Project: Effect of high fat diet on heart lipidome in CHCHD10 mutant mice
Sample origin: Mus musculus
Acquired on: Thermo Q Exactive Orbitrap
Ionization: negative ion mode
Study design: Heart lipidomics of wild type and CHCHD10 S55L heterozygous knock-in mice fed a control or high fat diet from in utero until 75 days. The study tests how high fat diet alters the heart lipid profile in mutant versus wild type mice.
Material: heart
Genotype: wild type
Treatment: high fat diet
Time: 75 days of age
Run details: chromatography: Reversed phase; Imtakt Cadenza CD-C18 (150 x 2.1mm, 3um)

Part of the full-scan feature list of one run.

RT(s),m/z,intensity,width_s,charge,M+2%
980,789.5270,4.4e5,13,-,-
980,1265.9809,3.8e5,43,-,-
980,1206.7562,2.1e5,13,1,-
980,822.5666,1.3e5,9,1,-
980,650.9497,8.1e4,9,-,-
980,1037.4954,5.4e4,13,-,-
980,525.4633,5.2e4,9,-,-
980,308.9979,4.2e4,5,-,-
981,818.5170,2.7e5,9,-,-
981,844.5497,1.9e5,13,-,-
981,836.5816,1.8e5,9,1,-
981,767.5191,1.2e5,15,1,-
981,346.0554,1.1e5,20,-,-
981,235.9258,9.9e4,12,-,-
981,784.5150,8.1e4,10,-,-
981,547.5074,7.4e4,8,-,-
981,1054.5246,7.3e4,12,-,-
981,922.5676,5.4e4,7,-,-
981,265.1476,4.2e4,18,-,-
983,645.4499,2.2e5,24,1,-
983,721.4805,1.6e5,13,1,-
983,1473.0797,1.6e5,7,1,40
983,951.5258,8.0e4,8,1,-
984,883.5398,4.1e5,8,1,-
984,832.5437,3.2e5,8,1,-
984,1570.1131,1.0e5,10,1,-
984,945.5129,9.2e4,6,-,-
984,1453.0875,8.8e4,6,1,-
984,762.5741,8.7e4,8,-,-
984,900.5282,8.6e4,5,1,-
984,899.5145,7.2e4,6,-,-
984,326.1874,6.3e4,24,-,-
984,675.5209,5.8e4,5,-,-
984,906.6168,5.0e4,9,-,-
985,877.5272,2.4e5,8,-,-
985,799.5381,2.3e5,8,-,-
985,831.5268,1.8e5,9,-,-
985,814.5377,1.5e5,9,-,-
985,1518.1207,1.5e5,8,1,45
985,716.5025,1.4e5,10,-,-
985,720.4973,1.3e5,12,-,-
985,1579.1456,1.3e5,9,1,83
985,895.4980,1.2e5,8,-,-
985,970.5796,1.0e5,7,-,-
985,849.5391,7.2e4,5,-,-
985,888.6455,6.4e4,6,-,-
985,779.5445,6.3e4,12,-,-
986,559.4730,7.8e4,20,-,-
986,309.1705,6.1e4,8,-,-
987,809.5186,4.6e5,10,-,-
987,297.1526,1.1e5,23,-,-
987,941.4863,8.7e4,5,-,-
988,810.5267,4.3e5,13,1,-
988,924.4976,3.6e5,9,1,-
988,1559.0772,2.6e5,8,1,61
988,919.5044,2.4e5,7,1,-
988,805.5383,2.3e5,14,-,-
988,892.4882,1.5e5,10,-,-
988,980.4540,1.4e5,7,-,-
988,634.8809,1.0e5,9,-,-
988,976.4624,8.6e4,8,-,-
990,860.5451,3.6e5,10,-,-
990,231.9314,2.7e5,20,-,-
990,902.5224,2.6e5,6,1,-
990,932.4997,1.5e5,7,-,-
990,936.4535,1.3e5,7,-,-
990,473.2822,1.0e5,16,-,-
990,297.2431,5.2e4,8,-,-
991,208.6349,3.8e5,9,-,-
991,325.1841,3.1e5,28,-,-
991,872.4870,3.0e5,9,1,-
991,1567.0743,1.4e5,5,-,-
991,799.6289,1.2e5,7,-,-
991,723.6176,1.2e5,9,-,-
992,747.4962,3.9e5,14,1,-
992,918.4794,3.8e5,9,-,-
992,1572.1688,3.8e5,6,1,50
992,850.6257,3.1e5,11,-,-
992,979.4524,3.0e5,12,-,-
992,791.5403,1.9e5,15,-,-
992,208.7602,7.0e4,7,-,-
993,810.5670,1.7e5,9,1,-
993,208.8856,1.6e5,8,-,-
993,863.5603,1.3e5,8,-,-
994,1529.1266,4.1e5,10,1,67
994,956.5188,3.5e5,9,1,-
994,249.9779,3.3e5,5,-,-
994,694.9954,2.2e5,8,-,-
994,207.6353,1.5e5,7,-,-
995,722.6128,2.9e5,10,-,-
995,1165.9880,1.5e5,33,-,-
995,207.7605,4.0e4,5,-,-
996,825.9319,3.0e5,8,-,-
996,339.1997,2.7e5,25,-,-
996,879.5316,1.6e5,5,-,-
998,1564.1981,4.8e5,10,1,48
998,910.5208,3.3e5,11,-,-
998,206.8938,2.9e5,9,-,-
998,206.7683,1.7e5,7,-,-
999,759.5181,3.2e5,14,-,-
999,827.1744,2.7e5,6,-,-
1000,878.5323,2.2e5,10,-,-
1001,693.9968,3.8e5,7,-,-
1001,870.5708,3.1e5,14,-,-
1001,213.8257,2.3e5,7,-,-
1002,792.5541,5.4e5,11,1,-
1002,864.5756,3.9e5,7,-,-
1002,886.2412,3.5e5,11,1,-
1004,732.4964,5.3e5,14,1,-
1004,221.6408,3.7e5,11,-,-
1004,221.5153,1.7e5,10,-,-
1006,884.8399,2.1e5,10,-,-
1007,869.5668,3.6e5,18,-,-
1008,697.4802,3.7e5,11,-,-
1008,205.1477,2.0e5,8,-,-
1009,892.4652,2.9e5,8,-,-
1009,763.0628,2.0e5,8,-,-
1010,293.1757,3.4e5,14,-,-
1012,325.1840,3.5e5,10,-,-
1012,918.4817,2.9e5,6,-,-
1012,872.4827,2.4e5,5,-,-
1012,208.7342,8.2e4,5,-,-
1014,908.5651,3.8e5,8,-,-
1014,851.5209,2.8e5,10,-,-
1014,231.9311,2.7e5,14,-,-
1016,758.5129,4.7e5,10,1,65
1016,327.2325,9.0e4,11,-,-
1016,200.9545,6.3e4,6,-,-
1017,753.5430,1.1e5,9,-,-
1018,1165.9892,2.4e5,9,-,-
1018,208.6440,7.2e4,7,-,-
1019,1584.1200,3.2e5,14,1,-
1019,801.9572,3.0e5,9,-,-
1019,200.7679,1.2e5,8,-,-
1020,720.4983,5.3e5,14,-,-
1020,803.1465,2.5e5,5,-,-
1020,932.5196,1.8e5,11,-,-
1022,1537.0546,2.9e5,14,1,96
1022,200.8934,2.3e5,9,-,-
1023,1595.1178,5.2e5,15,-,-
1023,854.5385,1.4e5,9,-,-
1024,699.4967,2.9e5,7,-,-
1025,203.8556,8.2e4,8,-,-
1026,829.6613,3.4e5,10,-,-
1026,821.5540,2.6e5,18,-,-
1026,803.1590,1.5e5,7,-,-
1026,829.2030,6.9e4,8,-,-
1027,207.1465,2.3e5,11,-,-
1027,207.2720,3.8e4,8,-,-
1028,828.5111,3.6e5,10,-,-
1028,829.4983,2.7e5,7,-,-
1028,958.5335,1.8e5,10,-,-
1028,207.3975,9.4e4,9,-,-
1028,771.5157,9.2e4,12,-,-
1030,929.5372,3.6e5,15,1,-
1030,890.5918,1.8e5,10,-,-
1030,932.5632,1.2e5,7,-,-
1030,928.5677,1.1e5,6,-,-
1030,877.4763,1.1e5,9,-,-
1030,1512.0327,4.7e4,7,-,-
1031,846.4345,1.3e5,6,-,-
1031,671.4659,8.8e4,25,-,-
1032,846.5701,4.8e5,14,1,-
1032,873.5517,2.0e5,7,1,-
1032,912.5353,1.7e5,10,1,-
1032,822.5658,1.5e5,9,-,-
1032,964.5502,1.4e5,7,-,-
1032,938.5376,1.2e5,6,1,-
1032,909.5486,9.9e4,8,-,-
1032,697.4802,8.7e4,12,-,-
1032,1015.5090,8.7e4,7,-,-
1033,953.5368,2.2e5,12,1,-
1033,690.0050,8.5e4,28,-,-
1033,918.4814,8.2e4,8,-,-
1034,634.8813,7.2e4,12,-,-
1034,312.1720,6.5e4,13,-,-
1035,840.5764,4.2e5,12,1,-
1035,1487.0314,1.3e5,9,-,-
1035,946.5805,1.2e5,8,1,-
1035,689.5594,9.9e4,8,-,-
1035,233.1544,9.4e4,6,-,-
1035,766.5722,8.6e4,6,-,-
1035,1590.0651,6.5e4,7,-,-
1035,759.5180,3.7e4,6,-,-
1037,688.4929,2.3e5,13,1,-
1037,868.4654,1.4e5,9,-,-
1037,874.4836,1.2e5,5,-,-
1037,1426.8406,1.0e5,8,1,-
1037,1566.9634,6.8e4,13,-,-
1037,741.5482,6.4e4,8,-,-
1038,1496.0693,3.5e5,6,1,33
1038,723.5175,3.0e5,12,1,-
1038,1529.0383,2.1e5,14,-,-
1038,823.4857,1.8e5,7,1,-
1038,297.1529,1.2e5,12,-,-
1038,1443.0867,7.6e4,6,-,-
1039,1530.0890,5.0e5,5,-,-
1039,708.4978,2.8e5,9,1,-
1039,823.5485,2.7e5,12,-,-
1039,801.5040,2.0e5,9,-,-
